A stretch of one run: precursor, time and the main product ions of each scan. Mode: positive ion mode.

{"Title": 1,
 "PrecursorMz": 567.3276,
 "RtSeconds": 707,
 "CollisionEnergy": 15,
 "ions": {"344.309": 4, "372.921": 3, "429.319": 100, "429.828": 3, "430.322": 36, "431.320": 8, "445.178": 5, "551.918": 3}}

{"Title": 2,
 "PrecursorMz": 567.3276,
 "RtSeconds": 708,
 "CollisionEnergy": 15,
 "ions": {"429.319": 100, "429.838": 3, "430.322": 23, "431.322": 5, "471.321": 5}}

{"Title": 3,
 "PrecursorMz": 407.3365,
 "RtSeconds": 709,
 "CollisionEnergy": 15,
 "ions": {"54.971": 49, "79.028": 32, "81.986": 52, "95.099": 42, "128.903": 33, "131.033": 50, "152.161": 58, "172.131": 43, "182.965": 41, "214.788": 56, "235.970": 36, "241.098": 38, "241.168": 63, "254.857": 35, "263.100": 46, "296.292": 35, "305.304": 43, "309.122": 45, "328.821": 54, "350.850": 43, "358.930": 52, "359.034": 63, "361.141": 35, "370.757": 34, "375.096": 37, "388.062": 100, "401.409": 57, "404.850": 49}}

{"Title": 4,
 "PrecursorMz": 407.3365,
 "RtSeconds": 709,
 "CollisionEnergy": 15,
 "ions": {"99.058": 46, "114.038": 45, "117.093": 32, "119.037": 24, "121.062": 23, "128.061": 38, "130.077": 40, "136.066": 63, "172.962": 45, "177.100": 20, "205.887": 20, "206.257": 21, "233.179": 24, "245.955": 27, "253.956": 23, "256.009": 32, "266.055": 34, "283.307": 20, "303.237": 100, "308.258": 29, "312.054": 41, "335.208": 25, "350.432": 22, "351.384": 28, "356.919": 20, "377.912": 27, "390.260": 42, "402.846": 35}}

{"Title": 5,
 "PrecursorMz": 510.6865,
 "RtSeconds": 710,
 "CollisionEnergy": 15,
 "ions": {"113.060": 3, "114.037": 5, "119.037": 4, "124.077": 3, "132.049": 9, "136.061": 70, "159.059": 4, "175.054": 5, "184.097": 4, "243.117": 8, "261.127": 100, "262.128": 12, "263.126": 7, "410.026": 6, "428.037": 19}}

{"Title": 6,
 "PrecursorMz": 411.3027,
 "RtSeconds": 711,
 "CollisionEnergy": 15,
 "ions": {"77.075": 40, "78.874": 49, "81.883": 41, "107.089": 65, "113.037": 43, "122.892": 100, "132.891": 45, "144.933": 51, "161.881": 63, "175.063": 45, "178.791": 48, "187.079": 39, "189.231": 39, "192.111": 49, "198.896": 40, "221.142": 89, "258.785": 47, "262.869": 38, "268.301": 49, "278.910": 50, "326.124": 47, "334.876": 61, "345.059": 63, "355.984": 42, "357.992": 52, "368.127": 40, "382.846": 43, "402.334": 55}}

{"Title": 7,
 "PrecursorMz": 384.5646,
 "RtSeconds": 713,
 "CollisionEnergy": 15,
 "ions": {"124.112": 16, "136.057": 23, "136.061": 100, "136.066": 73, "137.060": 76, "143.071": 31, "149.096": 15, "159.117": 12, "169.103": 28, "172.092": 24, "214.166": 14, "250.135": 15, "254.107": 18, "261.073": 25, "261.121": 38, "261.129": 66, "270.087": 32, "280.200": 57, "289.129": 19, "289.324": 13, "296.321": 19, "307.109": 32, "322.218": 22, "325.293": 18, "369.741": 40, "371.227": 27, "378.780": 23, "379.098": 67}}

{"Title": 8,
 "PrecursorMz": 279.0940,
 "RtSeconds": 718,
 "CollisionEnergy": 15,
 "ions": {"95.002": 8, "112.936": 6, "121.077": 8, "123.082": 3, "128.062": 14, "130.873": 6, "133.018": 5, "133.022": 5, "134.020": 5, "141.071": 5, "153.066": 6, "165.074": 8, "165.127": 5, "171.033": 4, "171.039": 7, "172.041": 6, "173.052": 8, "199.031": 7, "199.938": 6, "201.047": 100, "201.055": 15, "201.154": 4, "202.048": 9, "219.059": 6, "222.102": 7, "251.215": 8, "264.272": 4, "279.097": 65}}

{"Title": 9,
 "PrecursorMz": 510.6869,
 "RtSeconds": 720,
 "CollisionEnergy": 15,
 "ions": {"77.025": 3, "98.985": 5, "99.056": 9, "113.060": 4, "130.090": 3, "132.047": 6, "136.061": 87, "142.086": 12, "159.058": 6, "159.061": 12, "184.097": 4, "204.125": 3, "212.257": 3, "233.086": 5, "243.114": 5, "261.127": 100, "262.130": 9, "263.121": 9, "330.059": 8, "342.339": 4, "410.017": 4, "428.036": 19, "430.254": 4, "501.148": 4, "508.000": 4, "509.007": 4}}

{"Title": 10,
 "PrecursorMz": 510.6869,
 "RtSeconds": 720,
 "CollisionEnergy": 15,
 "ions": {"69.069": 3, "113.062": 4, "125.074": 3, "136.062": 67, "137.063": 4, "142.085": 4, "159.060": 10, "184.096": 5, "231.116": 3, "243.118": 7, "261.127": 100, "262.128": 12, "263.120": 8, "312.038": 4, "410.023": 6, "428.038": 22, "508.004": 6}}

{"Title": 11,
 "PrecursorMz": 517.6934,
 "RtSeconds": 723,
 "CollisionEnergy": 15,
 "ions": {"73.003": 45, "79.045": 73, "126.915": 71, "135.126": 55, "136.061": 79, "151.198": 53, "161.055": 50, "193.773": 58, "205.896": 72, "205.980": 53, "261.129": 72, "262.129": 64, "263.233": 53, "282.310": 100, "337.715": 46, "363.040": 50, "396.716": 48, "397.411": 50, "418.429": 71, "428.037": 62, "431.077": 59, "433.215": 49, "441.667": 70, "456.954": 67, "467.771": 73, "475.008": 48, "487.345": 61, "498.727": 69}}

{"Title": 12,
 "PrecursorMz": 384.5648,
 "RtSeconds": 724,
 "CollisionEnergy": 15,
 "ions": {"88.020": 96, "91.056": 55, "102.050": 80, "119.032": 43, "131.087": 34, "132.047": 96, "134.108": 42, "136.059": 92, "136.065": 100, "140.985": 92, "149.029": 35, "157.067": 51, "200.078": 67, "226.012": 34, "254.148": 34, "258.259": 44, "261.127": 69, "265.250": 43, "289.010": 80, "313.198": 34, "365.774": 69}}

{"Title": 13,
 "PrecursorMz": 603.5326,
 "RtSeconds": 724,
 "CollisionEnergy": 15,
 "ions": {"70.081": 24, "76.922": 17, "166.085": 17, "183.958": 31, "262.252": 27, "281.153": 20, "291.835": 17, "322.292": 17, "325.068": 17, "331.806": 23, "381.142": 28, "387.170": 18, "413.139": 20, "415.116": 22, "426.508": 18, "428.115": 21, "448.014": 24, "474.991": 20, "501.577": 26, "508.907": 19, "533.697": 18, "539.556": 19, "542.557": 23, "545.786": 32, "558.526": 19, "580.022": 23, "603.525": 71, "603.536": 100}}

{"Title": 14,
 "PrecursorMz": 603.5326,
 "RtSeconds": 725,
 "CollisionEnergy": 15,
 "ions": {"98.985": 14, "109.100": 9, "205.997": 6, "233.769": 6, "247.771": 13, "252.990": 10, "262.250": 5, "264.268": 6, "345.306": 9, "350.727": 6, "409.292": 7, "443.491": 6, "446.132": 5, "452.991": 5, "462.151": 6, "479.444": 6, "479.539": 6, "493.268": 7, "502.824": 7, "511.015": 6, "521.503": 6, "545.951": 9, "566.958": 6, "578.451": 8, "586.314": 8, "588.459": 10, "593.377": 10, "603.534": 100}}

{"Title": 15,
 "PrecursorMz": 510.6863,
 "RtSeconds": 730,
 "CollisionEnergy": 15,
 "ions": {"83.086": 5, "88.021": 5, "121.100": 4, "132.048": 13, "136.062": 59, "137.066": 8, "141.047": 4, "141.066": 5, "142.087": 8, "156.099": 5, "159.057": 11, "159.061": 4, "183.077": 4, "213.933": 5, "222.052": 4, "243.117": 6, "261.127": 100, "262.127": 5, "291.711": 7, "315.024": 5, "317.165": 9, "347.282": 5, "360.112": 4, "388.064": 4, "428.037": 26, "470.820": 6, "480.442": 4, "482.761": 6}}

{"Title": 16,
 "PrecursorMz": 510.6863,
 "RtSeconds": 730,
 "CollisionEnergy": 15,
 "ions": {"70.073": 4, "71.086": 6, "88.020": 4, "95.086": 5, "131.083": 4, "132.047": 6, "132.050": 7, "136.063": 43, "137.067": 10, "141.068": 5, "142.033": 4, "159.059": 16, "184.098": 6, "243.116": 3, "261.126": 100, "262.129": 10, "263.123": 4, "312.048": 8, "313.056": 6, "313.866": 4, "341.090": 6, "387.149": 4, "398.169": 4, "402.386": 4, "410.027": 6, "428.027": 6, "428.036": 14, "430.045": 6}}

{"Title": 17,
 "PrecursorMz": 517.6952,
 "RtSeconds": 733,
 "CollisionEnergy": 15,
 "ions": {"54.964": 25, "75.886": 21, "109.099": 23, "113.093": 21, "127.940": 22, "133.909": 22, "136.060": 32, "136.063": 50, "191.067": 30, "201.795": 26, "208.034": 44, "226.059": 28, "257.977": 21, "261.128": 100, "266.185": 27, "271.967": 32, "272.115": 22, "296.948": 27, "309.049": 51, "383.825": 23, "391.048": 24, "395.768": 21, "401.120": 26, "421.820": 25, "434.197": 38, "466.885": 37, "499.911": 37, "506.158": 25}}

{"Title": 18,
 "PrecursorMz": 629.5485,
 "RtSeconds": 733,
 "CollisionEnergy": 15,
 "ions": {"69.068": 4, "72.915": 6, "93.068": 5, "94.982": 7, "95.086": 5, "121.103": 5, "128.142": 4, "131.085": 4, "167.005": 4, "195.040": 6, "236.108": 4, "245.866": 4, "253.011": 4, "271.139": 4, "288.162": 4, "338.361": 4, "341.303": 10, "341.313": 4, "342.310": 4, "394.330": 4, "418.986": 4, "461.709": 6, "494.879": 4, "559.003": 6, "581.855": 5, "598.398": 4, "603.040": 4, "629.549": 100}}

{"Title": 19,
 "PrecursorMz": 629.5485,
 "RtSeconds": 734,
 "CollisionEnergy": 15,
 "ions": {"67.055": 5, "79.054": 4, "81.070": 4, "93.069": 4, "105.071": 8, "107.088": 4, "113.095": 3, "120.091": 5, "135.119": 4, "159.118": 5, "166.831": 3, "214.224": 4, "215.172": 4, "221.920": 4, "262.251": 5, "265.270": 4, "273.792": 4, "341.303": 24, "342.311": 7, "345.282": 6, "372.007": 4, "437.665": 3, "514.335": 3, "536.181": 4, "545.323": 4, "556.340": 6, "557.739": 4, "629.547": 100}}

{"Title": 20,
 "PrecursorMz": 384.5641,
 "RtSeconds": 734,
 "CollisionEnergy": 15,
 "ions": {"60.065": 40, "62.908": 42, "67.043": 43, "83.918": 40, "95.897": 50, "97.133": 35, "103.020": 52, "113.111": 40, "120.952": 46, "136.062": 59, "142.897": 35, "152.087": 40, "154.128": 42, "158.880": 46, "184.969": 48, "195.989": 45, "218.090": 41, "231.055": 39, "235.771": 43, "252.949": 100, "264.270": 75, "271.291": 62, "293.245": 62, "310.079": 37, "318.238": 96, "339.380": 38, "344.162": 92, "374.050": 50}}

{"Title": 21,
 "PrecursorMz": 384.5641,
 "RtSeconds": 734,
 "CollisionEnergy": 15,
 "ions": {"69.893": 39, "110.096": 63, "110.975": 40, "131.090": 61, "136.062": 100, "137.065": 37, "142.088": 51, "171.093": 45, "176.138": 30, "203.104": 35, "205.773": 33, "211.981": 67, "229.009": 28, "231.965": 46, "234.777": 71, "243.203": 36, "247.902": 28, "261.885": 78, "283.259": 34, "292.286": 33, "321.277": 52, "324.317": 30, "325.665": 46, "326.961": 41, "333.021": 54, "343.302": 57, "349.233": 41, "369.243": 31}}

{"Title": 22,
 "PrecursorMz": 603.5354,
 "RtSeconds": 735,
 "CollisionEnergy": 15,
 "ions": {"95.086": 62, "192.041": 23, "215.907": 26, "227.204": 38, "243.116": 28, "247.199": 30, "248.234": 27, "252.268": 25, "262.250": 33, "313.263": 26, "339.179": 23, "339.865": 24, "341.092": 75, "371.773": 45, "375.180": 25, "393.139": 25, "401.881": 38, "411.245": 24, "435.896": 35, "452.093": 27, "502.386": 41, "504.073": 25, "513.050": 29, "534.744": 24, "551.631": 25, "558.815": 24, "562.172": 27, "603.538": 100}}

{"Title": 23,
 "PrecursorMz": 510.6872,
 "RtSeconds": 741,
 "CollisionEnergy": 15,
 "ions": {"67.055": 21, "88.020": 10, "98.047": 15, "99.057": 11, "100.059": 7, "109.063": 6, "109.104": 14, "113.058": 11, "119.035": 11, "124.075": 6, "126.075": 9, "130.096": 8, "132.047": 13, "136.061": 100, "137.062": 8, "185.099": 8, "192.089": 7, "207.093": 6, "231.114": 7, "261.123": 24, "261.129": 24, "262.125": 8, "379.187": 6, "428.027": 10, "428.039": 20, "450.274": 6, "471.300": 6, "506.777": 6}}

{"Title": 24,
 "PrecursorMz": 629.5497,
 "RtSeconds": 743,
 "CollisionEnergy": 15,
 "ions": {"53.037": 4, "69.056": 3, "81.071": 4, "91.054": 4, "100.937": 3, "101.025": 3, "135.117": 4, "161.118": 3, "161.127": 3, "163.147": 5, "215.096": 3, "268.841": 4, "283.206": 3, "285.266": 4, "341.303": 10, "362.121": 3, "377.114": 5, "384.023": 4, "393.332": 3, "395.445": 3, "395.832": 3, "399.797": 5, "425.738": 3, "449.099": 5, "581.717": 5, "602.878": 3, "605.976": 6, "629.551": 100}}

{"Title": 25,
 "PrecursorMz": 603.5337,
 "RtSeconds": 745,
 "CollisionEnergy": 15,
 "ions": {"54.977": 8, "93.999": 8, "95.086": 19, "113.097": 8, "120.847": 8, "178.042": 8, "191.168": 7, "197.197": 7, "228.736": 7, "240.852": 8, "272.218": 7, "288.730": 7, "291.341": 9, "305.107": 8, "329.896": 7, "385.753": 8, "413.119": 8, "425.093": 7, "455.676": 8, "491.406": 9, "493.588": 8, "508.436": 9, "523.894": 8, "544.291": 7, "562.087": 9, "580.295": 8, "596.594": 16, "603.536": 100}}

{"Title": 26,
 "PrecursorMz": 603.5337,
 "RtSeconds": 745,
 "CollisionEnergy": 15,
 "ions": {"67.056": 6, "95.087": 23, "104.035": 6, "123.117": 5, "197.779": 7, "232.889": 8, "243.235": 7, "262.253": 10, "265.272": 12, "317.304": 9, "334.333": 5, "339.286": 6, "341.093": 16, "342.086": 6, "369.281": 8, "373.319": 7, "388.449": 7, "469.046": 8, "471.172": 6, "479.076": 6, "490.334": 8, "547.422": 8, "548.431": 9, "548.465": 6, "569.739": 6, "575.456": 12, "586.854": 7, "603.536": 100}}

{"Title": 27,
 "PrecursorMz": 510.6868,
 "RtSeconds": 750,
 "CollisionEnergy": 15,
 "ions": {"58.956": 16, "60.084": 16, "82.054": 16, "93.082": 18, "114.004": 16, "136.062": 36, "137.063": 19, "142.085": 23, "143.957": 18, "163.211": 16, "175.039": 18, "176.014": 16, "184.100": 16, "224.831": 20, "261.122": 39, "261.128": 100, "266.297": 15, "279.058": 18, "281.891": 16, "316.887": 16, "325.285": 28, "368.110": 21, "425.248": 15, "428.038": 33, "429.715": 16, "462.812": 29, "491.591": 16, "506.476": 19}}

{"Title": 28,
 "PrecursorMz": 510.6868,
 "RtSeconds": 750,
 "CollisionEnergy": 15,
 "ions": {"88.021": 9, "97.103": 14, "98.986": 9, "130.032": 8, "136.062": 100, "159.061": 12, "160.061": 15, "175.055": 7, "225.106": 10, "243.115": 8, "261.127": 88, "263.122": 14, "280.799": 8, "305.796": 10, "310.275": 8, "311.294": 6, "330.064": 10, "331.066": 10, "335.979": 6, "356.812": 7, "361.054": 9, "368.201": 9, "372.786": 16, "400.066": 11, "428.031": 24, "449.236": 7, "482.321": 12, "507.996": 9}}

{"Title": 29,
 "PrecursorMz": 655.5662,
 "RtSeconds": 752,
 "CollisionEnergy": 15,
 "ions": {"63.929": 13, "71.001": 11, "72.081": 11, "127.066": 14, "130.079": 10, "133.103": 15, "149.087": 10, "222.156": 10, "224.758": 12, "227.202": 11, "313.312": 10, "336.398": 12, "358.950": 15, "373.168": 11, "405.047": 12, "408.210": 13, "467.098": 10, "477.998": 11, "481.465": 22, "489.841": 11, "493.129": 13, "545.331": 13, "552.095": 10, "562.087": 19, "592.196": 15, "599.943": 11, "623.490": 11, "655.564": 100}}

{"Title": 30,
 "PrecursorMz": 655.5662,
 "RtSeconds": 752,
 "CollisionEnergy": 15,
 "ions": {"50.916": 6, "91.054": 9, "145.103": 6, "151.110": 7, "227.013": 10, "227.204": 8, "271.768": 8, "297.040": 14, "303.832": 8, "309.049": 8, "355.292": 6, "369.332": 7, "369.341": 10, "370.334": 9, "378.269": 16, "396.994": 8, "455.001": 6, "459.199": 6, "509.226": 9, "516.057": 13, "517.368": 6, "520.814": 7, "577.609": 7, "582.972": 6, "592.048": 6, "620.840": 6, "636.612": 6, "655.563": 100}}

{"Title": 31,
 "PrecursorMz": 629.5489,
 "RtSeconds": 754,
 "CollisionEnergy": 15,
 "ions": {"60.086": 2, "91.128": 5, "93.071": 4, "93.925": 2, "95.085": 2, "121.103": 5, "162.002": 3, "186.139": 2, "190.813": 3, "204.891": 2, "241.889": 2, "259.882": 3, "264.274": 3, "290.744": 5, "341.303": 12, "356.078": 3, "417.290": 3, "441.907": 2, "442.962": 3, "490.080": 2, "558.739": 2, "560.836": 3, "604.726": 4, "606.902": 2, "623.473": 2, "624.594": 4, "627.507": 2, "629.550": 100}}

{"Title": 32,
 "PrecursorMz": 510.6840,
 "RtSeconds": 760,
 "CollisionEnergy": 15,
 "ions": {"58.963": 18, "64.066": 17, "70.024": 21, "88.913": 23, "89.985": 31, "98.047": 23, "115.842": 39, "132.050": 17, "136.062": 84, "169.109": 39, "176.902": 17, "216.253": 22, "261.124": 100, "261.129": 42, "295.228": 33, "296.220": 19, "310.010": 20, "336.273": 17, "358.205": 29, "370.700": 17, "389.656": 18, "396.230": 20, "413.794": 17, "428.029": 22, "432.255": 29, "459.452": 18, "481.906": 28, "493.410": 21}}

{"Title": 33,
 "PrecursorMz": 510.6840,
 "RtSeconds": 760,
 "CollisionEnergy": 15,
 "ions": {"75.053": 10, "88.022": 19, "99.058": 27, "114.036": 10, "136.061": 100, "169.099": 13, "176.995": 12, "193.103": 9, "197.194": 15, "201.123": 11, "227.199": 9, "260.729": 12, "261.128": 92, "308.030": 13, "311.290": 14, "313.047": 17, "320.103": 13, "339.106": 11, "366.095": 11, "373.009": 11, "379.030": 19, "382.403": 12, "385.238": 14, "428.040": 17, "438.528": 21, "472.245": 12, "493.350": 14, "494.164": 37}}

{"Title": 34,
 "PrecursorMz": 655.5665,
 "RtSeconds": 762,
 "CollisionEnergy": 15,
 "ions": {"56.034": 11, "88.078": 10, "119.085": 11, "121.101": 12, "133.104": 16, "134.104": 11, "146.115": 10, "167.098": 14, "201.916": 12, "214.147": 10, "272.236": 11, "361.975": 19, "367.693": 11, "369.336": 21, "401.715": 15, "521.134": 10, "521.168": 14, "522.459": 10, "523.658": 10, "535.469": 11, "553.996": 12, "560.826": 18, "567.109": 10, "580.656": 15, "595.939": 10, "607.887": 12, "641.443": 10, "655.561": 100}}

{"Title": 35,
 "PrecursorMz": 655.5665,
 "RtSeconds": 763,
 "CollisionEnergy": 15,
 "ions": {"75.092": 5, "91.055": 8, "95.085": 5, "118.071": 7, "134.924": 8, "149.131": 5, "157.087": 6, "171.222": 5, "194.133": 12, "206.166": 5, "223.151": 6, "227.201": 7, "358.972": 8, "369.332": 6, "374.665": 8, "390.678": 5, "399.342": 5, "400.337": 6, "432.400": 5, "455.796": 5, "491.414": 7, "492.289": 5, "552.886": 7, "556.897": 7, "615.222": 5, "637.919": 7, "653.475": 6, "655.568": 100}}

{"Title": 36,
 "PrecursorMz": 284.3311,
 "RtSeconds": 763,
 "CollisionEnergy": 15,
 "ions": {"64.943": 9, "73.932": 6, "90.119": 4, "104.951": 6, "108.054": 4, "121.090": 5, "136.130": 5, "137.173": 5, "137.899": 4, "140.116": 13, "143.189": 7, "150.834": 4, "150.856": 7, "157.888": 7, "159.049": 3, "171.110": 7, "203.177": 3, "214.912": 4, "215.925": 5, "219.211": 9, "224.867": 4, "236.180": 7, "239.188": 5, "243.146": 6, "250.202": 6, "254.721": 4, "262.031": 3, "284.331": 100}}

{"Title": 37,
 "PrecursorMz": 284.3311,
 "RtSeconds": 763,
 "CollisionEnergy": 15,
 "ions": {"67.055": 5, "75.877": 3, "92.926": 3, "93.106": 2, "95.011": 20, "134.093": 5, "138.178": 5, "144.965": 3, "152.046": 3, "153.030": 3, "163.152": 8, "171.146": 5, "178.128": 2, "187.882": 2, "222.967": 5, "223.080": 3, "233.844": 3, "249.119": 3, "284.331": 100}}

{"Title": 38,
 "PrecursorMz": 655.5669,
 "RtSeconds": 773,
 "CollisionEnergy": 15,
 "ions": {"64.037": 8, "82.112": 8, "115.975": 9, "121.073": 12, "131.087": 14, "158.029": 7, "162.869": 22, "164.997": 8, "185.076": 9, "202.973": 9, "239.137": 9, "292.866": 9, "315.280": 10, "362.190": 11, "404.131": 7, "417.180": 10, "418.981": 7, "464.440": 8, "496.283": 9, "524.431": 8, "544.585": 14, "575.071": 9, "576.445": 9, "586.389": 9, "603.179": 11, "611.206": 10, "624.251": 9, "655.567": 100}}

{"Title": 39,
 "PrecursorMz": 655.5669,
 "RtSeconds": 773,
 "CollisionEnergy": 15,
 "ions": {"50.970": 5, "107.084": 5, "109.108": 8, "119.087": 13, "135.115": 8, "161.136": 6, "227.204": 16, "228.207": 6, "248.829": 6, "265.270": 6, "266.893": 10, "306.670": 7, "341.395": 13, "369.337": 16, "383.245": 5, "388.696": 6, "404.836": 5, "419.147": 5, "430.420": 8, "444.667": 7, "476.682": 6, "484.513": 5, "537.937": 14, "546.169": 7, "581.973": 7, "623.419": 5, "635.463": 5, "655.568": 100}}

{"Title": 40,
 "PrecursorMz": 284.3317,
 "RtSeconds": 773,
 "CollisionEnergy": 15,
 "ions": {"84.103": 2, "100.960": 3, "103.130": 2, "104.888": 2, "122.844": 2, "136.120": 2, "137.086": 3, "140.993": 2, "150.087": 2, "157.888": 2, "159.915": 3, "159.984": 3, "174.980": 5, "181.876": 2, "190.160": 2, "203.806": 2, "203.838": 2, "211.249": 2, "221.116": 2, "235.126": 2, "244.932": 3, "248.926": 2, "249.303": 2, "256.996": 2, "269.234": 2, "269.340": 3, "271.332": 2, "284.331": 100}}

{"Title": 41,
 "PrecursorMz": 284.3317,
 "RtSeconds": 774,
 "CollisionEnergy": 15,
 "ions": {"60.081": 1, "78.903": 2, "88.078": 1, "105.896": 1, "120.099": 2, "135.120": 2, "138.154": 1, "144.081": 1, "145.065": 3, "148.811": 3, "179.018": 1, "181.083": 3, "188.844": 1, "237.072": 1, "243.135": 2, "243.159": 2, "258.266": 2, "260.897": 2, "272.103": 2, "284.332": 100}}

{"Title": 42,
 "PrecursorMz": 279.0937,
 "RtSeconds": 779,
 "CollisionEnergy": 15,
 "ions": {"77.040": 4, "115.056": 7, "123.002": 6, "153.860": 6, "173.048": 4, "180.081": 6, "183.037": 17, "201.046": 100, "202.048": 7, "202.053": 9, "208.004": 3, "223.203": 5, "224.842": 6, "240.278": 8, "275.114": 4, "279.096": 71}}

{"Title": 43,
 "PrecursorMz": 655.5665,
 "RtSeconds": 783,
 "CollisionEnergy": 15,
 "ions": {"91.033": 8, "109.099": 12, "117.068": 12, "157.011": 8, "175.068": 13, "179.092": 9, "216.929": 9, "313.086": 8, "345.365": 11, "363.386": 13, "369.335": 31, "370.341": 16, "386.918": 9, "392.189": 8, "398.379": 9, "410.029": 9, "434.959": 11, "436.411": 8, "468.042": 10, "471.290": 10, "513.021": 10, "553.426": 10, "564.915": 10, "568.285": 13, "588.575": 11, "633.743": 9, "650.552": 12, "655.566": 100}}

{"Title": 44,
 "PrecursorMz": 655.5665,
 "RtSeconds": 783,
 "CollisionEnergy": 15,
 "ions": {"56.083": 5, "68.982": 5, "91.056": 8, "95.084": 4, "107.088": 7, "121.062": 5, "123.084": 6, "232.066": 5, "253.958": 5, "276.137": 5, "361.245": 6, "362.939": 8, "369.329": 7, "369.341": 8, "386.757": 4, "390.809": 4, "406.920": 5, "503.288": 5, "517.349": 5, "520.885": 4, "526.888": 5, "547.940": 5, "561.333": 5, "595.158": 5, "614.545": 5, "618.628": 4, "639.470": 16, "655.570": 100}}

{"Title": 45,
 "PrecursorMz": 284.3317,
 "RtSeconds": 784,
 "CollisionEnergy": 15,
 "ions": {"58.961": 3, "71.987": 3, "78.106": 2, "84.956": 3, "87.086": 3, "92.885": 3, "104.067": 3, "118.933": 2, "147.144": 3, "151.898": 4, "160.208": 4, "162.039": 2, "166.874": 4, "168.142": 4, "168.819": 9, "176.996": 3, "193.250": 2, "197.962": 2, "221.857": 3, "224.994": 4, "227.778": 3, "227.816": 4, "243.204": 6, "249.039": 6, "274.254": 6, "275.233": 3, "280.963": 3, "284.331": 100}}

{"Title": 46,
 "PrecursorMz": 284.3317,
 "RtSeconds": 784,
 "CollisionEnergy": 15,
 "ions": {"55.924": 3, "68.976": 1, "79.056": 3, "91.057": 1, "115.055": 3, "121.026": 1, "135.081": 2, "158.094": 1, "173.131": 2, "182.912": 3, "206.884": 1, "211.134": 3, "240.233": 2, "244.012": 2, "245.721": 2, "246.297": 2, "269.110": 2, "270.020": 1, "284.332": 100}}

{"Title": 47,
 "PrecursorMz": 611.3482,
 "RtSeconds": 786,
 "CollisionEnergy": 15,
 "ions": {"50.022": 4, "55.970": 4, "57.900": 5, "68.971": 4, "141.066": 4, "143.155": 4, "159.057": 6, "183.040": 6, "184.100": 12, "213.189": 4, "231.896": 5, "233.022": 5, "261.127": 42, "262.125": 10, "304.320": 5, "329.042": 7, "330.988": 6, "351.287": 5, "359.105": 7, "496.361": 5, "513.374": 100, "514.372": 27, "514.384": 14, "515.368": 20, "517.936": 5, "544.812": 5, "586.444": 4, "587.831": 4}}

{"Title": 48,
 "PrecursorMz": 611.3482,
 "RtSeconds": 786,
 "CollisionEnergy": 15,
 "ions": {"96.090": 4, "113.060": 5, "124.078": 3, "159.060": 11, "161.133": 4, "175.052": 3, "184.097": 22, "206.182": 4, "215.127": 3, "233.131": 5, "243.117": 11, "261.129": 41, "283.263": 4, "341.269": 3, "358.444": 3, "359.102": 7, "418.686": 4, "443.524": 3, "471.860": 3, "473.339": 4, "488.038": 8, "513.351": 4, "513.372": 100, "514.361": 5, "514.378": 37, "515.377": 11, "549.300": 5, "611.348": 10}}

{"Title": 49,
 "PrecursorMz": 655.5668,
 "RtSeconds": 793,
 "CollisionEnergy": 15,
 "ions": {"111.127": 5, "119.087": 5, "120.123": 6, "121.998": 15, "122.999": 5, "128.011": 5, "131.084": 5, "131.134": 5, "177.796": 5, "267.252": 6, "286.166": 6, "292.892": 5, "301.035": 5, "311.691": 6, "326.376": 5, "369.338": 9, "409.101": 6, "461.799": 5, "542.595": 7, "546.164": 5, "553.760": 7, "589.806": 5, "602.063": 5, "610.145": 5, "613.491": 6, "615.975": 10, "633.060": 7, "655.569": 100}}

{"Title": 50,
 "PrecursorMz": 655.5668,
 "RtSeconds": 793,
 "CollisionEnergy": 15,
 "ions": {"58.035": 5, "67.055": 5, "97.065": 8, "122.956": 5, "162.135": 6, "181.176": 5, "186.138": 5, "203.183": 6, "213.175": 6, "294.861": 13, "296.259": 7, "317.206": 6, "369.335": 13, "369.344": 6, "370.341": 5, "413.229": 7, "429.757": 6, "453.521": 9, "475.016": 6, "479.004": 5, "492.385": 11, "499.690": 8, "500.492": 6, "517.369": 7, "593.167": 9, "607.670": 5, "632.494": 9, "655.563": 100}}

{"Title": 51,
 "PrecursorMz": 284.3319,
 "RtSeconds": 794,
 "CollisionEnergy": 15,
 "ions": {"55.977": 2, "60.927": 2, "65.046": 2, "72.974": 2, "82.046": 2, "86.959": 1, "94.074": 2, "115.005": 4, "119.035": 1, "133.062": 2, "152.060": 2, "162.928": 2, "176.077": 1, "176.869": 2, "184.853": 1, "187.814": 1, "189.104": 1, "190.171": 2, "191.866": 2, "196.841": 1, "206.072": 1, "236.086": 1, "242.851": 2, "268.297": 1, "272.118": 2, "274.005": 2, "281.195": 2, "284.331": 100}}

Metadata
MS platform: Waters SYNAPT G2-S
